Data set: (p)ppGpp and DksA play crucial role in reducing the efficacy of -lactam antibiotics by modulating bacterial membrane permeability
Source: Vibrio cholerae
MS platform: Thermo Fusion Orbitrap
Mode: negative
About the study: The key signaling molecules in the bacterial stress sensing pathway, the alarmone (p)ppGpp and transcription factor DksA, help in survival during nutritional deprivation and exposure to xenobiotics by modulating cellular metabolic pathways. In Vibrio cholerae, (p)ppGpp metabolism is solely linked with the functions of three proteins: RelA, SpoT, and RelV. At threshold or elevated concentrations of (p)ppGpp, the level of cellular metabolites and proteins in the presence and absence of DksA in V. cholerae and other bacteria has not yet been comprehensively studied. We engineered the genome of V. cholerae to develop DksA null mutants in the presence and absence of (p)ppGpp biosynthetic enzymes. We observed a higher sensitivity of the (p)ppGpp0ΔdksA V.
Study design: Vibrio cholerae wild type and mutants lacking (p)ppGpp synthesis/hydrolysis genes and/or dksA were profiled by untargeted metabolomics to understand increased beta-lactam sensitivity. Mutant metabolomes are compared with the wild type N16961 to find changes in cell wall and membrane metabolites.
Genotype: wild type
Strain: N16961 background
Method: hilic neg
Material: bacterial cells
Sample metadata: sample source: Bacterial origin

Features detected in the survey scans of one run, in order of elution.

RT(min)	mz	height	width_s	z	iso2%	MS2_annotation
0.05	132.868	2.6e5	10	-	-
0.05	134.865	1.5e5	11	-	-
0.05	134.866	9.2e4	11	-	-
0.23	164.836	5.4e4	43	-	-
0.58	132.946	7.1e4	19	-	-
0.82	269.122	2.5e5	7	2	-
0.82	116.928	1.0e5	12	-	-
0.85	666.060	6.4e6	7	1	11
0.85	664.066	3.3e5	7	1	-
0.85	803.072	1.2e5	5	1	-
0.88	473.283	1.7e6	7	1	5	C28H42O4P-
0.88	421.227	5.4e5	9	1	2	C20H37O7S-
0.88	321.211	1.6e5	5	-	-	C16H33O4S-
0.88	465.305	8.7e4	7	-	-
0.88	437.177	7.4e4	5	-	-
0.88	349.109	5.0e4	5	-	-
0.88	661.439	4.8e4	7	-	-
0.91	265.148	1.9e7	7	1	4
0.91	339.200	1.3e7	7	1	4
0.91	325.184	1.1e7	7	1	4	C18H29O3S-
0.91	311.169	6.8e6	7	1	4
0.91	293.179	5.2e6	7	1	4	C14H29O4S-
0.91	485.283	1.9e6	7	1	4
0.91	309.174	1.9e6	7	1	-
0.91	353.200	8.3e5	7	1	5
0.91	337.206	5.2e5	7	1	-
0.91	397.227	3.1e5	7	1	-
0.91	353.215	2.9e5	7	1	-
0.91	381.232	2.4e5	7	1	-
0.91	425.258	1.0e5	7	-	-
0.91	423.161	9.1e4	7	1	-
0.91	337.185	8.8e4	5	-	-
0.91	363.125	8.1e4	7	-	-
0.91	409.146	6.5e4	7	-	-
0.91	659.466	6.3e4	7	-	-
0.94	297.153	1.6e6	7	1	4	C16H25O3S-
0.94	441.253	1.1e5	7	1	-
0.94	323.169	5.5e4	7	-	-
0.97	745.502	7.0e6	9	1	-	PG 34:2, C40H75O10P [M-H]-
0.97	747.517	2.6e6	9	1	8	PG 34:1, C40H77O10P [M-H]-
0.97	773.534	5.3e5	9	1	13	PG 36:2, C42H79O10P [M-H]-
0.97	759.518	2.0e5	9	1	10	PG 35:2, C41H77O10P [M-H]-
0.97	275.169	1.6e5	7	1	-	C14H27O3S-
0.97	733.503	1.6e5	9	1	-	PG 33:1, C39H75O10P [M-H]-
1.00	719.487	1.7e7	9	1	11	PG 32:1, C38H73O10P [M-H]-
1.00	717.472	2.7e6	9	1	-	PG 32:2, C38H71O10P [M-H]-
1.00	693.471	2.3e6	7	1	9
1.00	691.456	6.4e5	7	1	-	PG 30:1, C36H69O10P [M-H]-
1.00	299.259	1.7e5	12	1	-	C18H35O3-
1.00	665.440	6.6e4	9	-	-
1.00	731.487	6.4e4	9	-	-
1.00	817.464	6.3e4	12	1	-
1.03	112.985	3.5e6	9	-	-
1.03	351.291	1.0e6	7	1	-	C22H39O3-
1.03	323.259	6.5e5	7	1	-	C20H35O3-
1.03	588.438	3.0e5	7	1	-
1.03	528.417	2.2e5	7	-	-
1.03	311.296	2.2e5	7	-	-
1.03	616.470	1.9e5	7	-	-
1.03	485.069	1.6e5	7	-	-
1.03	585.329	1.3e5	7	-	-
1.03	337.275	1.1e5	7	-	-
1.03	250.145	1.1e5	7	-	-
1.03	339.327	1.0e5	7	-	-
1.03	309.280	9.1e4	5	-	-
1.03	367.358	7.6e4	7	-	-
1.03	735.482	6.1e4	9	-	-
1.06	255.233	3.6e7	7	1	1
1.06	253.218	2.3e7	7	1	-
1.06	283.264	1.9e7	7	1	2
1.06	281.249	9.5e6	7	1	-
1.06	630.485	1.5e6	5	1	-
1.06	126.905	8.3e5	7	-	-
1.06	443.247	7.2e5	7	1	10
1.06	658.517	6.5e5	5	-	-
1.06	269.249	6.4e5	7	1	-	C17H33O2-
1.06	241.217	5.5e5	7	1	-
1.06	68.996	4.0e5	7	-	-
1.06	656.501	3.0e5	5	-	-
1.06	251.202	2.9e5	7	-	-
1.06	353.210	2.7e5	5	-	-
1.06	279.233	2.6e5	7	-	-
1.06	267.233	2.4e5	7	-	-
1.06	271.228	1.6e5	11	1	-
1.06	295.264	1.4e5	7	-	-
1.06	301.238	1.3e5	7	-	-
1.06	291.197	1.2e5	5	-	-
1.06	239.129	1.2e5	7	-	-
1.06	381.241	1.1e5	7	-	-
1.06	309.244	8.0e4	9	-	-
1.09	374.245	3.8e7	9	1	2	C21H32N3O3-
1.09	434.266	3.7e7	9	1	3
1.09	227.202	3.5e7	7	1	1
1.09	389.291	1.0e7	7	1	2
1.09	420.251	7.6e6	9	1	3	C22H34N3O5-
1.09	417.322	6.0e6	7	1	3	C23H45O6-
1.09	417.251	2.7e6	9	1	2
1.09	602.454	2.1e6	7	1	7
1.09	410.222	2.0e6	9	1	30
1.09	375.275	1.3e6	5	1	-
1.09	269.212	1.3e6	7	1	-	C16H29O3-
1.09	137.024	1.1e6	5	-	-
1.09	390.240	1.0e6	7	1	-
1.09	365.247	9.9e5	5	-	-
1.09	628.470	8.3e5	7	1	-
1.09	403.307	8.3e5	7	1	-
1.09	393.278	6.6e5	7	-	-
1.09	749.497	4.8e5	5	1	-
1.09	134.894	4.6e5	16	-	-
1.09	372.276	4.1e5	5	-	-
1.09	325.179	3.6e5	7	-	-
1.09	233.155	3.5e5	7	1	-
1.09	400.307	3.3e5	7	-	-
1.09	225.186	3.1e5	7	-	-
1.09	361.187	3.0e5	5	-	-
1.09	785.474	3.0e5	7	1	31
1.09	297.244	2.9e5	7	1	-
1.09	301.166	2.9e5	7	-	-
1.09	809.519	2.4e5	5	1	-
1.09	329.047	2.4e5	7	-	-
1.09	213.186	2.2e5	5	-	-
1.09	267.197	2.0e5	7	-	-
1.09	295.228	2.0e5	9	1	-
1.09	205.160	1.9e5	7	-	-
1.09	351.194	1.8e5	7	-	-
1.09	347.172	1.7e5	5	-	-
1.09	136.892	1.6e5	18	-	-
1.09	543.296	1.3e5	7	-	-
1.09	408.206	1.2e5	7	-	-
1.09	313.079	1.1e5	9	-	-
1.09	239.202	1.1e5	7	-	-
1.09	311.163	1.0e5	5	-	-
1.09	273.207	9.3e4	7	-	-
1.09	223.207	8.7e4	7	-	-
1.09	559.291	8.4e4	7	-	-
1.09	211.134	8.0e4	9	-	-
1.09	297.047	8.0e4	11	-	-
1.09	277.166	7.5e4	9	-	-
1.09	339.194	7.2e4	7	-	-
1.09	671.466	7.2e4	16	1	-
1.09	299.223	7.0e4	7	-	-
1.09	221.155	7.0e4	5	-	-
1.09	389.068	6.8e4	5	-	-
1.09	135.895	5.2e4	19	-	-
1.09	337.179	5.1e4	7	-	-
1.09	247.171	5.1e4	11	-	-
1.09	445.353	5.0e4	7	-	-
1.09	277.181	5.0e4	9	-	-
1.09	93.034	4.8e4	11	-	-
1.12	199.170	1.4e6	7	1	-
1.12	473.218	8.7e5	5	1	-
1.12	239.060	6.9e5	7	-	-
1.12	293.176	5.7e5	9	-	-
1.12	223.029	2.4e5	9	-	-
1.12	361.260	2.0e5	7	-	-
1.12	197.155	1.6e5	5	-	-
1.12	459.202	1.4e5	7	-	-
1.12	845.658	1.3e5	16	1	20
1.12	672.958	1.1e5	16	-	-
1.12	240.059	1.1e5	7	-	-
1.12	241.181	1.1e5	11	-	-
1.12	515.265	9.9e4	7	-	-
1.12	645.450	9.6e4	16	-	-	PA 32:1, C35H67O8P [M-H]-
1.12	239.165	9.6e4	11	-	-
1.12	185.155	8.8e4	5	-	-
1.12	243.197	8.1e4	9	-	-
1.12	575.286	7.5e4	7	-	-
1.12	358.297	6.8e4	7	-	-
1.12	241.057	6.7e4	7	-	-
1.14	171.139	3.8e5	7	-	-
1.14	257.176	3.1e5	7	-	-	C14H25O4-
1.14	215.165	2.7e5	7	-	-	C12H23O3-
1.14	179.071	1.2e5	7	-	-
1.14	152.035	1.2e5	11	-	-
1.14	270.208	1.1e5	7	-	-
1.14	225.150	1.0e5	11	-	-
1.14	529.244	6.2e4	7	-	-
1.14	158.061	5.2e4	9	-	-
1.14	227.165	4.8e4	12	-	-
1.17	437.240	5.8e5	7	1	-
1.17	157.123	5.8e5	7	1	-
1.17	151.040	5.0e5	7	-	-
1.17	165.041	4.3e5	7	-	-
1.17	183.103	2.9e5	7	-	-	C10H15O3-
1.17	511.304	2.8e5	5	1	-	LPG 18:0, C24H49O9P [M-H]-
1.17	233.046	2.2e5	5	-	-
1.17	110.958	1.7e5	5	-	-
1.17	225.062	1.4e5	5	-	-
1.17	728.216	1.4e5	7	1	-
1.17	213.150	9.3e4	11	-	-
1.17	267.114	8.6e4	5	-	-
1.17	182.046	7.7e4	5	-	-
1.17	489.213	5.5e4	7	-	-
1.20	483.273	2.4e6	7	1	4	LPG 16:0, C22H45O9P [M-H]-
1.20	129.056	1.9e6	7	1	-
1.20	509.289	1.2e6	7	1	-
1.20	673.463	5.8e5	12	2	-
1.20	686.973	4.2e5	12	1	5
1.20	253.145	4.0e5	7	-	-
1.20	144.045	2.7e5	5	-	-
1.20	700.486	1.7e5	12	2	-
1.20	163.076	1.2e5	7	-	-
1.20	699.479	1.1e5	12	2	-
1.20	209.155	9.9e4	7	-	-
1.20	660.957	9.8e4	12	-	-
1.20	685.464	5.7e4	16	2	-
1.20	135.045	5.1e4	7	-	-
1.20	153.868	4.9e4	12	-	-
1.23	481.257	9.4e5	7	1	-	LPG 16:1, C22H43O9P [M-H]-
1.23	115.004	2.7e5	7	-	-
1.23	142.975	1.7e5	14	-	-
1.23	672.456	1.3e5	14	-	-
1.23	788.509	7.8e4	7	1	-
1.23	187.134	7.7e4	7	-	-
1.23	659.448	4.9e4	19	2	-
1.23	71.014	4.8e4	7	-	-
1.23	185.082	4.8e4	7	-	-
1.26	129.092	9.3e4	7	-	-
1.29	714.508	6.6e6	9	1	-	PE 34:2, C39H74NO8P [M-H]-
1.29	115.040	7.4e5	7	-	-
1.29	728.524	2.6e5	7	1	-	PE 35:2, C40H76NO8P [M-H]-
1.29	744.555	1.0e5	10	1	11
1.29	285.126	8.7e4	7	-	-
1.29	149.061	6.8e4	7	-	-
1.32	688.493	1.5e7	9	1	10
1.32	662.477	4.8e6	10	1	9	PE 30:0, C35H70NO8P [M-H]-
1.32	716.523	2.5e6	9	1	8
1.32	686.477	2.4e6	7	1	-
1.32	660.461	8.1e5	9	1	-
1.32	309.102	1.7e5	5	-	-	C12H21O7S-
1.32	171.103	1.4e5	7	-	-
1.32	634.446	1.4e5	7	1	8	PE 28:0, C33H66NO8P [M-H]-
1.32	702.508	1.3e5	10	1	6
1.32	211.010	1.3e5	5	-	-
1.32	704.487	8.4e4	7	1	-
1.32	658.446	6.6e4	10	-	-
1.32	348.276	6.5e4	5	-	-
1.32	832.535	4.9e4	7	1	-
1.35	452.278	1.6e6	7	1	-	LPE 16:0, C21H44NO7P [M-H]-
1.35	478.294	1.1e6	7	1	3	LPE 18:1, C23H46NO7P [M-H]-
1.35	450.263	9.9e5	7	1	-	LPE 16:1, C21H42NO7P [M-H]-
1.35	121.029	4.0e5	7	-	-
1.35	450.359	2.4e5	7	-	-
1.35	127.040	1.8e5	12	1	-
1.35	145.050	1.4e5	7	-	-	C6H9O4-
1.35	229.029	1.1e5	5	-	-	C8H9N2O4S-
1.35	649.553	9.6e4	12	1	-
1.35	131.071	9.5e4	7	-	-
1.35	436.343	9.0e4	5	-	-
1.35	480.310	8.3e4	7	-	-
1.35	623.537	7.8e4	11	1	10
1.35	424.247	7.1e4	5	-	-
1.35	128.017	6.4e4	5	-	-
1.35	457.365	5.6e4	7	-	-
1.35	157.087	5.5e4	9	-	-
1.35	241.073	4.8e4	7	-	-
1.41	232.975	5.1e4	16	-	-
1.44	156.991	1.0e6	23	1	8
1.44	149.028	3.2e5	12	1	4
1.44	420.251	2.1e5	14	1	-
1.44	217.003	8.9e4	18	-	-
1.44	243.172	8.4e4	11	1	-	C12H23N2O3-
1.44	153.868	7.6e4	19	-	-
1.44	117.056	5.5e4	16	-	-
1.44	285.182	5.2e4	11	1	-
1.47	141.017	2.7e5	21	-	-
1.47	87.009	2.3e5	12	1	-
1.47	95.025	4.8e4	11	-	-
1.50	142.975	2.8e5	18	1	8
1.50	673.464	1.1e5	21	2	-
1.50	686.973	8.2e4	25	1	-
1.50	127.001	6.2e4	18	-	-
1.53	147.066	7.5e5	12	1	1	C6H11O4-
1.53	128.959	6.4e4	16	-	-
1.61	195.811	7.6e4	14	-	-
1.61	199.805	4.8e4	14	-	-
1.64	116.928	3.6e5	21	-	-
1.64	690.508	3.5e5	28	1	-	PE 32:0, C37H74NO8P [M-H]-
1.64	197.808	8.7e4	14	-	-
1.67	736.410	1.4e5	12	1	32
1.67	194.906	8.9e4	7	-	-
1.67	277.060	8.1e4	12	1	28
1.67	762.425	8.1e4	21	1	45
1.67	659.514	7.2e4	9	1	31
1.67	311.169	6.9e4	25	-	-
1.67	115.921	6.6e4	21	-	-
1.67	182.834	6.1e4	12	-	-
1.67	258.764	5.5e4	11	-	-
1.67	184.831	5.4e4	12	-	-
1.67	685.530	5.3e4	9	1	36
1.67	332.697	5.0e4	11	-	-
1.67	293.055	4.9e4	12	1	30
1.70	134.894	1.4e6	20	-	-
1.70	309.084	5.5e5	12	1	-	C12H13N4O6-
1.70	136.892	4.3e5	18	-	-
1.70	345.061	1.8e5	11	1	29	C12H14ClN4O6-
1.70	135.895	1.7e5	16	1	30
1.70	160.842	1.5e5	48	-	-
1.70	162.839	1.5e5	48	-	-
1.70	162.842	8.0e4	12	-	-
1.70	220.971	7.9e4	16	-	-
1.70	132.900	7.0e4	18	-	-
1.70	164.839	6.5e4	12	-	-
1.73	165.019	1.2e5	9	-	-
1.73	158.939	1.0e5	28	-	-
1.79	111.020	2.7e5	16	1	-
1.88	137.035	9.1e4	23	-	-
1.94	839.338	4.9e4	16	-	-
2.00	70.946	3.3e5	16	-	-
2.00	72.943	2.7e5	16	-	-
2.00	140.976	2.7e5	16	-	-
2.00	142.973	2.6e5	16	-	-
2.00	87.972	1.4e5	16	-	-
2.00	195.976	1.4e5	16	-	-
2.00	838.006	1.2e5	16	1	47
2.00	193.979	1.1e5	16	-	-
2.00	125.946	1.1e5	16	-	-
2.00	89.969	9.1e4	16	-	-
2.00	123.949	9.0e4	16	-	-
2.00	836.010	8.9e4	16	1	-
2.00	144.970	8.8e4	14	-	-
2.00	197.973	7.1e4	16	-	-
2.00	462.990	6.3e4	14	1	65
2.00	836.675	6.1e4	14	3	-
2.00	695.333	6.0e4	16	-	-
2.00	94.990	5.9e4	12	-	-
2.00	80.975	5.8e4	14	-	-
2.00	695.999	5.6e4	16	-	-
2.00	694.667	5.6e4	12	1	91
2.00	498.991	5.3e4	16	-	-
2.00	74.940	5.0e4	16	-	-
2.00	409.986	4.9e4	14	1	51
2.00	694.002	4.8e4	14	-	-
2.03	838.672	6.9e4	16	-	-
2.06	478.294	1.7e5	11	1	-	LPE 18:1, C23H46NO7P [M-H]-
2.09	108.902	8.0e5	32	-	-
2.09	110.899	5.4e5	32	-	-
2.09	452.278	4.0e5	11	1	-	LPE 16:0, C21H44NO7P [M-H]-
2.09	112.896	9.3e4	32	-	-
2.12	298.070	4.6e5	12	1	31
2.12	450.263	1.8e5	11	1	-	LPE 16:1, C21H42NO7P [M-H]-
2.12	92.928	1.7e5	16	-	-
2.12	229.156	1.1e5	9	-	-	C11H21N2O3-
2.12	94.925	1.1e5	43	-	-
2.12	182.834	9.7e4	9	-	-
2.12	184.831	9.3e4	7	-	-
2.12	162.842	9.3e4	11	-	-
2.12	144.030	9.1e4	9	-	-
2.12	194.906	7.0e4	7	-	-
2.12	115.040	6.7e4	14	-	-
2.12	115.921	5.4e4	9	-	-
2.15	332.697	1.1e5	19	-	-
2.15	258.764	9.7e4	21	-	-
2.15	334.694	8.7e4	19	-	-
2.15	256.767	7.2e4	18	-	-
2.15	330.700	5.8e4	19	-	-
2.15	260.762	5.5e4	25	-	-
2.18	101.024	1.0e6	12	1	1	C4H5O3-
2.18	195.811	7.6e4	23	-	-
2.18	153.868	5.8e4	19	-	-
2.18	199.805	4.9e4	23	-	-
2.20	122.025	5.8e6	11	1	-	C6H4NO2-
2.20	195.957	1.4e5	9	-	-
2.20	197.808	1.0e5	25	-	-
2.20	283.013	6.9e4	7	-	-
2.20	220.002	6.2e4	9	-	-
2.20	205.986	5.2e4	9	-	-
2.23	133.050	2.0e5	18	1	-
2.26	116.928	3.4e5	19	-	-
2.26	196.999	2.5e5	9	-	-
2.29	410.222	1.4e5	11	1	29
2.29	360.072	1.2e5	35	1	30	C12H15ClN5O6-
2.29	265.148	8.2e4	9	-	-
2.29	325.184	6.9e4	23	1	-
2.29	339.200	5.0e4	9	-	-
2.32	374.245	2.2e5	9	1	-
2.32	434.266	2.1e5	9	1	-
2.32	420.251	8.4e4	9	1	-
2.32	257.819	7.3e4	44	-	-
2.32	255.822	7.3e4	44	-	-
2.32	151.061	6.0e4	18	-	-
2.35	254.935	1.1e5	9	-	-
2.38	155.010	2.9e6	11	1	-	C5H3N2O4-
2.38	111.020	1.9e6	11	1	1
2.38	145.050	1.7e6	11	1	1	C6H9O4-
2.38	348.983	1.8e5	7	-	-
2.38	333.009	1.2e5	7	-	-	C10H6N4NaO8-
2.38	311.027	1.2e5	7	-	-	C10H7N4O8-
2.38	127.040	8.9e4	12	-	-	C6H7O3-
2.38	228.942	6.1e4	9	-	-
2.44	329.110	6.3e4	18	1	-
2.44	399.080	6.3e4	11	1	-
2.47	89.024	5.3e6	12	1	1
2.47	217.012	2.4e5	11	1	8
2.47	162.957	2.0e5	14	1	30
2.47	187.001	8.6e4	12	-	-
2.47	172.986	6.5e4	14	-	-
2.50	134.047	1.7e5	25	1	-	C5H4N5-
2.50	243.968	1.3e5	14	1	-
2.50	201.038	9.1e4	11	-	-
